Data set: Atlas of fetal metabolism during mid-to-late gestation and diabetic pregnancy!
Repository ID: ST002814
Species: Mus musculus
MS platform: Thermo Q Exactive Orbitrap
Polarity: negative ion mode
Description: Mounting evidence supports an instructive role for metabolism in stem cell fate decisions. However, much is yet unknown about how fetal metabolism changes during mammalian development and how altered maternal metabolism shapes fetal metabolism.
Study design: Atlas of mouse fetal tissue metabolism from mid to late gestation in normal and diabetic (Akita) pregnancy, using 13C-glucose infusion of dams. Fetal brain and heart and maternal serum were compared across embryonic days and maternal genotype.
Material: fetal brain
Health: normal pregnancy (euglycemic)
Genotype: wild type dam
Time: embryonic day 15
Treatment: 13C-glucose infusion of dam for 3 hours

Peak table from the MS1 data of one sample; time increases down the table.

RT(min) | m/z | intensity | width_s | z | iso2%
4.56 | 182.953 | 6.2e4 | 44 | - | -
4.56 | 411.124 | 6.0e4 | 32 | - | -
4.56 | 236.978 | 4.1e4 | 16 | - | -
4.56 | 386.118 | 3.4e4 | 32 | - | -
4.56 | 142.085 | 3.2e4 | 51 | - | -
4.56 | 339.121 | 3.1e4 | 19 | - | -
4.56 | 166.029 | 2.9e4 | 141 | - | -
4.56 | 128.018 | 2.7e4 | 25 | - | -
4.56 | 264.072 | 2.6e4 | 25 | - | -
4.56 | 166.045 | 2.3e4 | 76 | - | -
4.56 | 201.111 | 2.2e4 | 32 | - | -
4.56 | 300.118 | 2.1e4 | 13 | - | -
4.56 | 256.065 | 1.6e4 | 13 | - | -
4.61 | 130.080 | 1.3e5 | 35 | - | -
4.61 | 236.003 | 9.6e4 | 32 | - | -
4.61 | 146.964 | 8.6e4 | 13 | - | -
4.61 | 130.074 | 4.3e4 | 25 | - | -
4.61 | 220.117 | 3.9e4 | 35 | - | -
4.61 | 273.074 | 3.8e4 | 19 | - | -
4.61 | 131.043 | 3.6e4 | 32 | - | -
4.61 | 235.952 | 3.6e4 | 19 | - | -
4.61 | 202.015 | 3.3e4 | 25 | - | -
4.61 | 184.933 | 2.5e4 | 73 | - | -
4.61 | 444.196 | 2.1e4 | 22 | - | -
4.61 | 113.059 | 1.9e4 | 138 | - | -
4.61 | 399.077 | 1.7e4 | 19 | - | -
4.66 | 202.107 | 2.0e5 | 35 | 1 | 17
4.66 | 176.054 | 1.9e5 | 35 | 1 | -
4.66 | 158.117 | 1.8e5 | 32 | 1 | 16
4.66 | 264.107 | 1.7e5 | 32 | 1 | 22
4.66 | 130.102 | 1.6e5 | 25 | - | -
4.66 | 348.089 | 6.7e4 | 32 | - | -
4.66 | 281.097 | 6.6e4 | 22 | - | -
4.66 | 280.084 | 5.8e4 | 35 | - | -
4.66 | 150.015 | 3.1e4 | 29 | - | -
4.66 | 179.065 | 2.7e4 | 22 | - | -
4.66 | 286.089 | 2.2e4 | 29 | - | -
4.66 | 131.091 | 2.1e4 | 16 | - | -
4.66 | 248.056 | 1.6e4 | 19 | - | -
4.66 | 139.049 | 1.6e4 | 22 | - | -
4.66 | 211.107 | 1.5e4 | 60 | - | -
4.66 | 236.172 | 1.4e4 | 95 | - | -
4.71 | 144.973 | 6.6e4 | 60 | - | -
4.71 | 156.011 | 5.4e4 | 25 | - | -
4.71 | 170.099 | 5.1e4 | 60 | - | -
4.71 | 189.086 | 5.0e4 | 28 | - | -
4.71 | 136.005 | 4.3e4 | 29 | - | -
4.71 | 130.105 | 4.0e4 | 32 | - | -
4.71 | 250.066 | 2.5e4 | 22 | - | -
4.71 | 166.060 | 2.3e4 | 37 | - | -
4.71 | 215.102 | 2.0e4 | 22 | - | -
4.71 | 132.866 | 2.0e4 | 41 | - | -
4.71 | 794.548 | 1.3e4 | 19 | - | -
4.77 | 392.110 | 1.3e5 | 22 | - | -
4.77 | 253.048 | 1.0e5 | 29 | - | -
4.77 | 342.120 | 8.2e4 | 16 | - | -
4.77 | 146.062 | 7.0e4 | 22 | - | -
4.77 | 148.022 | 6.4e4 | 25 | - | -
4.77 | 148.060 | 6.4e4 | 19 | - | -
4.77 | 127.049 | 5.9e4 | 22 | - | -
4.77 | 130.046 | 4.3e4 | 32 | - | -
4.77 | 184.096 | 3.9e4 | 32 | - | -
4.77 | 148.035 | 3.9e4 | 10 | - | -
4.77 | 198.053 | 3.3e4 | 25 | - | -
4.77 | 130.106 | 3.2e4 | 25 | - | -
4.77 | 185.091 | 2.5e4 | 41 | - | -
4.77 | 231.022 | 2.5e4 | 22 | - | -
4.77 | 128.049 | 2.1e4 | 29 | - | -
4.77 | 272.017 | 1.9e4 | 22 | - | -
4.77 | 155.106 | 1.7e4 | 116 | - | -
4.77 | 157.015 | 1.6e4 | 13 | - | -
4.77 | 86.023 | 1.5e4 | 57 | - | -
4.77 | 114.934 | 1.4e4 | 28 | - | -
4.77 | 164.033 | 1.2e4 | 28 | - | -
4.82 | 188.034 | 1.1e5 | 22 | - | -
4.82 | 244.030 | 6.8e4 | 19 | - | -
4.82 | 319.074 | 6.6e4 | 16 | - | -
4.82 | 232.024 | 3.9e4 | 22 | - | -
4.82 | 149.042 | 3.7e4 | 35 | - | -
4.82 | 139.013 | 3.5e4 | 31 | - | -
4.82 | 146.049 | 3.1e4 | 25 | - | -
4.82 | 359.129 | 2.9e4 | 19 | - | -
4.82 | 317.077 | 2.7e4 | 13 | - | -
4.82 | 388.097 | 2.7e4 | 19 | - | -
4.82 | 244.117 | 2.2e4 | 122 | - | -
4.82 | 164.953 | 2.0e4 | 268 | - | -
4.82 | 182.995 | 2.0e4 | 19 | - | -
4.82 | 296.071 | 1.9e4 | 22 | - | -
4.82 | 209.040 | 1.8e4 | 19 | - | -
4.82 | 325.112 | 1.8e4 | 22 | - | -
4.82 | 154.060 | 1.4e4 | 38 | - | -
4.87 | 74.023 | 1.6e5 | 25 | - | -
4.87 | 390.113 | 1.2e5 | 29 | 1 | -
4.87 | 98.023 | 9.9e4 | 40 | - | -
4.87 | 322.007 | 8.9e4 | 25 | - | -
4.87 | 390.131 | 6.7e4 | 32 | - | -
4.87 | 148.024 | 6.0e4 | 19 | - | -
4.87 | 100.039 | 5.8e4 | 25 | - | -
4.87 | 148.036 | 5.6e4 | 22 | - | -
4.87 | 148.037 | 5.4e4 | 10 | - | -
4.87 | 104.033 | 5.2e4 | 25 | - | -
4.87 | 293.097 | 5.0e4 | 19 | - | -
4.87 | 168.026 | 3.8e4 | 25 | - | -
4.87 | 265.121 | 3.6e4 | 16 | - | -
4.87 | 283.131 | 3.2e4 | 28 | - | -
4.87 | 147.041 | 2.9e4 | 25 | - | -
4.87 | 310.128 | 2.9e4 | 60 | - | -
4.87 | 153.029 | 2.4e4 | 28 | - | -
4.87 | 339.084 | 2.2e4 | 19 | - | -
4.87 | 312.110 | 1.9e4 | 13 | - | -
4.87 | 134.080 | 1.9e4 | 28 | - | -
4.87 | 137.022 | 1.9e4 | 91 | - | -
4.87 | 220.026 | 1.7e4 | 19 | - | -
4.87 | 307.164 | 1.3e4 | 25 | - | -
4.93 | 115.002 | 8.3e4 | 25 | - | -
4.93 | 406.195 | 5.9e4 | 16 | - | -
4.93 | 337.086 | 3.9e4 | 31 | - | -
4.93 | 210.042 | 3.8e4 | 31 | - | -
4.93 | 357.131 | 3.6e4 | 22 | - | -
4.93 | 182.011 | 3.3e4 | 25 | - | -
4.93 | 134.026 | 3.1e4 | 19 | - | -
4.93 | 82.028 | 3.0e4 | 31 | - | -
4.93 | 146.052 | 2.5e4 | 22 | - | -
4.93 | 84.044 | 2.4e4 | 19 | - | -
4.93 | 322.058 | 2.3e4 | 22 | - | -
4.93 | 70.028 | 1.9e4 | 19 | - | -
4.93 | 240.142 | 1.6e4 | 63 | - | -
4.93 | 143.044 | 1.5e4 | 22 | - | -
4.93 | 177.039 | 1.4e4 | 22 | - | -
4.98 | 176.000 | 8.8e4 | 22 | - | -
4.98 | 320.009 | 5.6e4 | 25 | - | -
4.98 | 369.058 | 5.1e4 | 19 | - | -
4.98 | 126.903 | 4.8e4 | 19 | - | -
4.98 | 209.022 | 4.2e4 | 22 | - | -
4.98 | 140.984 | 4.2e4 | 38 | - | -
4.98 | 216.097 | 2.8e4 | 25 | - | -
4.98 | 374.113 | 2.6e4 | 12 | - | -
4.98 | 418.180 | 2.5e4 | 72 | - | -
4.98 | 185.055 | 1.6e4 | 25 | - | -
4.98 | 183.101 | 1.4e4 | 63 | - | -
5.03 | 320.159 | 2.1e5 | 19 | 1 | -
5.03 | 182.055 | 8.7e4 | 19 | - | -
5.03 | 171.039 | 4.8e4 | 28 | - | -
5.03 | 404.165 | 4.5e4 | 41 | - | -
5.03 | 103.918 | 4.1e4 | 106 | - | -
5.03 | 206.075 | 3.6e4 | 22 | - | -
5.03 | 182.945 | 2.8e4 | 19 | - | -
5.03 | 524.248 | 2.7e4 | 15 | - | -
5.03 | 142.064 | 2.7e4 | 22 | - | -
5.03 | 125.989 | 2.6e4 | 15 | - | -
5.03 | 146.032 | 2.5e4 | 12 | - | -
5.03 | 367.115 | 2.4e4 | 22 | - | -
5.03 | 219.097 | 2.4e4 | 19 | - | -
5.03 | 166.031 | 2.2e4 | 22 | - | -
5.03 | 168.039 | 2.0e4 | 12 | - | -
5.03 | 297.151 | 1.6e4 | 63 | - | -
5.03 | 199.059 | 1.2e4 | 41 | - | -
5.08 | 414.168 | 2.2e5 | 28 | 1 | -
5.08 | 259.128 | 1.5e5 | 34 | - | -
5.08 | 429.151 | 9.5e4 | 22 | 1 | -
5.08 | 122.974 | 6.9e4 | 78 | - | -
5.08 | 298.955 | 6.7e4 | 16 | - | -
5.08 | 180.032 | 5.5e4 | 22 | - | -
5.08 | 336.077 | 5.1e4 | 22 | - | -
5.08 | 407.170 | 5.1e4 | 19 | - | -
5.08 | 116.049 | 5.1e4 | 22 | - | -
5.08 | 320.060 | 4.6e4 | 31 | - | -
5.08 | 241.037 | 4.2e4 | 28 | - | -
5.08 | 299.006 | 3.7e4 | 16 | - | -
5.08 | 230.102 | 3.3e4 | 25 | - | -
5.08 | 351.061 | 3.3e4 | 12 | - | -
5.08 | 436.149 | 2.9e4 | 28 | - | -
5.08 | 199.024 | 2.6e4 | 15 | - | -
5.08 | 141.065 | 2.6e4 | 18 | - | -
5.08 | 377.045 | 2.5e4 | 22 | - | -
5.08 | 204.078 | 2.5e4 | 28 | - | -
5.08 | 146.971 | 2.3e4 | 16 | - | -
5.08 | 372.115 | 2.2e4 | 16 | - | -
5.08 | 185.020 | 2.1e4 | 22 | - | -
5.08 | 640.238 | 1.6e4 | 12 | - | -
5.08 | 451.133 | 1.6e4 | 16 | - | -
5.08 | 229.070 | 1.5e4 | 28 | - | -
5.08 | 329.122 | 1.5e4 | 34 | - | -
5.08 | 228.203 | 1.2e4 | 53 | - | -
5.08 | 138.986 | 1.2e4 | 47 | - | -
5.08 | 186.964 | 1.1e4 | 31 | - | -
5.13 | 155.044 | 1.5e5 | 22 | - | -
5.13 | 338.071 | 1.4e5 | 18 | 1 | 15
5.13 | 225.053 | 1.0e5 | 41 | - | -
5.13 | 425.107 | 7.1e4 | 22 | - | -
5.13 | 182.954 | 6.0e4 | 69 | - | -
5.13 | 265.055 | 5.6e4 | 31 | - | -
5.13 | 315.001 | 4.3e4 | 25 | - | -
5.13 | 389.083 | 4.0e4 | 15 | - | -
5.13 | 242.042 | 3.9e4 | 28 | - | -
5.13 | 340.128 | 3.6e4 | 22 | - | -
5.13 | 325.034 | 2.3e4 | 12 | - | -
5.13 | 403.109 | 1.8e4 | 16 | - | -
5.18 | 373.000 | 1.3e5 | 22 | - | -
5.18 | 317.016 | 1.2e5 | 25 | - | -
5.18 | 154.049 | 7.9e4 | 28 | - | -
5.18 | 303.009 | 5.1e4 | 25 | - | -
5.18 | 373.052 | 3.8e4 | 25 | - | -
5.18 | 420.125 | 2.9e4 | 25 | - | -
5.18 | 158.044 | 2.6e4 | 34 | - | -
5.18 | 129.011 | 2.6e4 | 56 | - | -
5.18 | 225.032 | 2.6e4 | 25 | - | -
5.18 | 220.145 | 2.5e4 | 281 | - | -
5.18 | 80.973 | 2.3e4 | 22 | - | -
5.18 | 124.974 | 2.2e4 | 22 | - | -
5.18 | 347.016 | 1.9e4 | 12 | - | -
5.18 | 422.141 | 1.8e4 | 16 | - | -
5.18 | 362.111 | 1.6e4 | 38 | - | -
5.18 | 157.024 | 1.4e4 | 25 | - | -
5.18 | 243.144 | 1.2e4 | 16 | - | -
5.24 | 389.046 | 1.4e5 | 25 | - | -
5.24 | 221.018 | 1.3e5 | 25 | - | -
5.24 | 410.123 | 1.2e5 | 28 | - | -
5.24 | 399.080 | 1.0e5 | 19 | - | -
5.24 | 190.987 | 6.9e4 | 22 | - | -
5.24 | 390.078 | 5.5e4 | 25 | - | -
5.24 | 293.113 | 4.9e4 | 28 | - | -
5.24 | 421.062 | 4.8e4 | 19 | - | -
5.24 | 129.001 | 3.7e4 | 16 | - | -
5.24 | 392.124 | 2.6e4 | 31 | - | -
5.24 | 380.986 | 2.4e4 | 22 | - | -
5.24 | 176.031 | 2.2e4 | 25 | - | -
5.24 | 261.010 | 1.8e4 | 19 | - | -
5.24 | 113.034 | 1.3e4 | 13 | - | -
5.24 | 160.023 | 1.2e4 | 53 | - | -
5.29 | 192.031 | 1.7e5 | 50 | 1 | -
5.29 | 199.068 | 4.3e4 | 25 | - | -
5.29 | 121.049 | 3.8e4 | 28 | - | -
5.29 | 381.065 | 2.4e4 | 19 | - | -
5.29 | 265.008 | 2.2e4 | 25 | - | -
5.29 | 457.153 | 1.8e4 | 22 | - | -
5.29 | 122.023 | 1.6e4 | 34 | - | -
5.29 | 96.991 | 1.2e4 | 13 | - | -
5.34 | 372.968 | 1.5e5 | 56 | 1 | -
5.34 | 191.046 | 1.3e5 | 16 | - | -
5.34 | 222.096 | 7.2e4 | 38 | - | -
5.34 | 129.033 | 7.2e4 | 16 | - | -
5.34 | 391.030 | 5.2e4 | 22 | - | -
5.34 | 129.012 | 4.4e4 | 50 | - | -
5.34 | 371.972 | 4.2e4 | 56 | - | -
5.34 | 190.982 | 3.6e4 | 32 | - | -
5.34 | 182.929 | 2.9e4 | 56 | - | -
5.34 | 405.026 | 2.8e4 | 16 | - | -
5.34 | 413.044 | 2.8e4 | 16 | - | -
5.34 | 442.120 | 2.6e4 | 16 | - | -
5.34 | 199.043 | 2.6e4 | 22 | - | -
5.34 | 184.988 | 2.5e4 | 41 | - | -
5.34 | 363.103 | 2.4e4 | 22 | - | -
5.34 | 388.078 | 2.0e4 | 19 | - | -
5.34 | 252.992 | 1.9e4 | 31 | - | -
5.34 | 221.058 | 1.9e4 | 34 | - | -
5.34 | 219.076 | 1.6e4 | 28 | - | -
5.34 | 143.914 | 1.5e4 | 22 | - | -
5.34 | 246.960 | 1.4e4 | 63 | - | -
5.34 | 127.013 | 1.2e4 | 38 | - | -
5.40 | 99.007 | 1.9e5 | 22 | - | -
5.40 | 182.970 | 6.6e4 | 104 | - | -
5.40 | 213.000 | 6.6e4 | 35 | - | -
5.40 | 402.105 | 6.2e4 | 31 | - | -
5.40 | 363.072 | 6.2e4 | 19 | - | -
5.40 | 412.107 | 4.8e4 | 31 | - | -
5.40 | 110.034 | 4.7e4 | 25 | - | -
5.40 | 453.163 | 3.6e4 | 31 | - | -
5.40 | 414.123 | 3.3e4 | 22 | - | -
5.40 | 261.004 | 3.2e4 | 35 | - | -
5.40 | 382.060 | 2.7e4 | 66 | - | -
5.40 | 166.059 | 2.2e4 | 13 | - | -
5.40 | 223.026 | 2.1e4 | 28 | - | -
5.40 | 362.075 | 1.8e4 | 19 | - | -
5.40 | 384.058 | 1.7e4 | 28 | - | -
5.44 | 146.080 | 1.9e5 | 28 | - | -
5.44 | 190.989 | 1.5e5 | 22 | - | -
5.44 | 171.064 | 1.5e5 | 34 | - | -
5.44 | 182.935 | 8.5e4 | 50 | - | -
5.44 | 443.104 | 8.3e4 | 22 | - | -
5.44 | 129.002 | 8.0e4 | 22 | - | -
5.44 | 264.058 | 7.6e4 | 25 | - | -
5.44 | 217.014 | 3.1e4 | 35 | - | -
5.44 | 184.931 | 2.8e4 | 163 | - | -
5.44 | 365.081 | 2.7e4 | 22 | - | -
5.44 | 364.982 | 2.6e4 | 50 | - | -
5.44 | 236.058 | 2.5e4 | 25 | - | -
5.44 | 191.033 | 2.5e4 | 19 | - | -
5.44 | 159.028 | 2.5e4 | 38 | - | -
5.44 | 304.051 | 2.0e4 | 25 | - | -
5.44 | 269.210 | 1.3e4 | 38 | - | -
5.50 | 435.086 | 1.3e5 | 28 | 1 | -
5.50 | 343.051 | 8.1e4 | 22 | - | -
5.50 | 190.947 | 4.5e4 | 25 | - | -
5.50 | 433.191 | 3.5e4 | 28 | - | -
5.50 | 351.069 | 3.0e4 | 16 | - | -
5.50 | 185.041 | 3.0e4 | 31 | - | -
5.50 | 190.998 | 2.7e4 | 28 | - | -
5.50 | 127.038 | 2.4e4 | 94 | - | -
5.50 | 279.097 | 2.4e4 | 35 | - | -
5.50 | 182.949 | 2.2e4 | 25 | - | -
5.50 | 326.058 | 1.9e4 | 22 | - | -
5.50 | 392.165 | 1.9e4 | 28 | - | -
5.50 | 206.065 | 1.9e4 | 22 | - | -
5.50 | 187.999 | 1.8e4 | 13 | - | -
5.50 | 169.121 | 1.5e4 | 94 | - | -
5.55 | 191.010 | 8.7e4 | 47 | - | -
5.55 | 376.116 | 7.1e4 | 41 | 1 | -
5.55 | 187.095 | 6.4e4 | 28 | - | -
5.55 | 191.054 | 3.2e4 | 25 | - | -
5.55 | 345.020 | 3.1e4 | 25 | - | -
5.55 | 295.993 | 2.7e4 | 56 | - | -
5.55 | 338.107 | 2.5e4 | 28 | - | -
5.55 | 384.094 | 2.4e4 | 38 | - | -
5.55 | 417.076 | 2.4e4 | 25 | - | -
5.55 | 327.042 | 1.9e4 | 22 | - | -
5.55 | 397.062 | 1.8e4 | 13 | - | -
5.55 | 306.056 | 1.7e4 | 31 | - | -
5.55 | 374.146 | 1.5e4 | 16 | - | -
5.55 | 305.035 | 1.5e4 | 16 | - | -
5.55 | 475.144 | 1.4e4 | 16 | - | -
5.55 | 143.011 | 1.1e4 | 22 | - | -
5.60 | 115.002 | 9.6e4 | 60 | - | -
5.60 | 191.048 | 8.5e4 | 41 | - | -
5.60 | 265.042 | 7.5e4 | 22 | - | -
5.60 | 116.065 | 6.3e4 | 16 | - | -
5.60 | 171.076 | 5.4e4 | 34 | - | -
5.60 | 148.061 | 4.9e4 | 22 | - | -
5.60 | 116.073 | 3.6e4 | 22 | - | -
5.60 | 454.147 | 3.5e4 | 28 | - | -
5.60 | 308.097 | 2.6e4 | 28 | - | -
5.60 | 152.033 | 2.4e4 | 271 | - | -
5.60 | 166.045 | 2.2e4 | 38 | - | -
5.60 | 210.984 | 2.1e4 | 35 | - | -
5.60 | 116.076 | 1.9e4 | 31 | - | -
5.60 | 487.128 | 1.8e4 | 16 | - | -
5.60 | 395.093 | 1.8e4 | 16 | - | -
5.60 | 280.103 | 1.8e4 | 13 | - | -
5.60 | 272.017 | 1.6e4 | 32 | - | -
5.60 | 290.086 | 1.5e4 | 16 | - | -
5.60 | 244.057 | 1.4e4 | 16 | - | -
5.66 | 150.040 | 1.1e5 | 28 | - | -
5.66 | 116.083 | 7.9e4 | 25 | - | -
5.66 | 391.569 | 5.7e4 | 19 | - | -
5.66 | 184.966 | 4.8e4 | 85 | - | -
5.66 | 302.134 | 4.3e4 | 28 | - | -
5.66 | 192.086 | 2.7e4 | 28 | - | -
5.66 | 455.094 | 2.4e4 | 22 | - | -
5.66 | 188.937 | 2.3e4 | 35 | - | -
5.66 | 276.930 | 2.3e4 | 116 | - | -
5.66 | 215.046 | 2.2e4 | 38 | - | -
5.66 | 129.005 | 1.9e4 | 19 | - | -
5.66 | 194.989 | 1.9e4 | 28 | - | -
5.66 | 298.911 | 1.7e4 | 22 | - | -
5.66 | 355.096 | 1.6e4 | 16 | - | -
5.66 | 157.060 | 1.5e4 | 35 | - | -
5.66 | 152.021 | 1.5e4 | 16 | - | -
5.66 | 138.939 | 1.4e4 | 13 | - | -
5.71 | 233.076 | 1.5e5 | 28 | 1 | -
5.71 | 784.145 | 1.1e5 | 25 | 1 | -
5.71 | 143.044 | 6.8e4 | 28 | - | -
5.71 | 191.044 | 6.2e4 | 47 | - | -
5.71 | 360.103 | 3.4e4 | 22 | - | -
5.71 | 324.055 | 2.7e4 | 40 | - | -
5.71 | 109.039 | 2.6e4 | 41 | - | -
5.71 | 317.097 | 2.5e4 | 41 | - | -
5.71 | 371.080 | 2.5e4 | 19 | - | -
5.71 | 290.027 | 1.9e4 | 22 | - | -
5.71 | 336.118 | 1.6e4 | 16 | - | -
5.71 | 174.953 | 1.5e4 | 38 | - | -
5.71 | 252.045 | 1.3e4 | 13 | - | -
5.76 | 165.075 | 1.6e5 | 25 | - | -
5.76 | 105.017 | 1.2e5 | 28 | - | -
5.76 | 182.954 | 6.5e4 | 72 | - | -
5.76 | 182.955 | 6.4e4 | 28 | - | -
5.76 | 341.070 | 2.8e4 | 16 | - | -
5.76 | 184.951 | 2.3e4 | 157 | - | -
5.76 | 173.956 | 2.2e4 | 50 | - | -
5.76 | 184.952 | 2.0e4 | 50 | - | -
5.76 | 140.976 | 1.8e4 | 41 | - | -
5.76 | 172.022 | 1.6e4 | 16 | - | -
5.82 | 365.034 | 8.4e4 | 72 | - | -
5.82 | 145.060 | 5.0e4 | 25 | - | -
5.82 | 253.030 | 3.0e4 | 44 | - | -
5.82 | 342.132 | 2.8e4 | 34 | - | -
5.82 | 127.997 | 2.7e4 | 37 | - | -
5.82 | 170.080 | 1.9e4 | 122 | - | -
5.82 | 134.971 | 1.8e4 | 22 | - | -
5.82 | 296.988 | 1.7e4 | 50 | - | -
5.82 | 342.041 | 1.5e4 | 16 | - | -
5.86 | 172.956 | 1.9e5 | 63 | - | -
5.86 | 222.042 | 1.1e5 | 22 | 1 | -
5.86 | 236.003 | 9.9e4 | 34 | - | -
5.86 | 254.032 | 9.0e4 | 22 | - | -
5.86 | 232.063 | 8.2e4 | 34 | - | -
5.86 | 305.061 | 7.6e4 | 16 | - | -
5.86 | 218.029 | 5.5e4 | 25 | - | -
5.86 | 177.039 | 3.5e4 | 31 | - | -
5.86 | 347.023 | 3.5e4 | 53 | - | -
5.86 | 296.072 | 3.2e4 | 22 | - | -
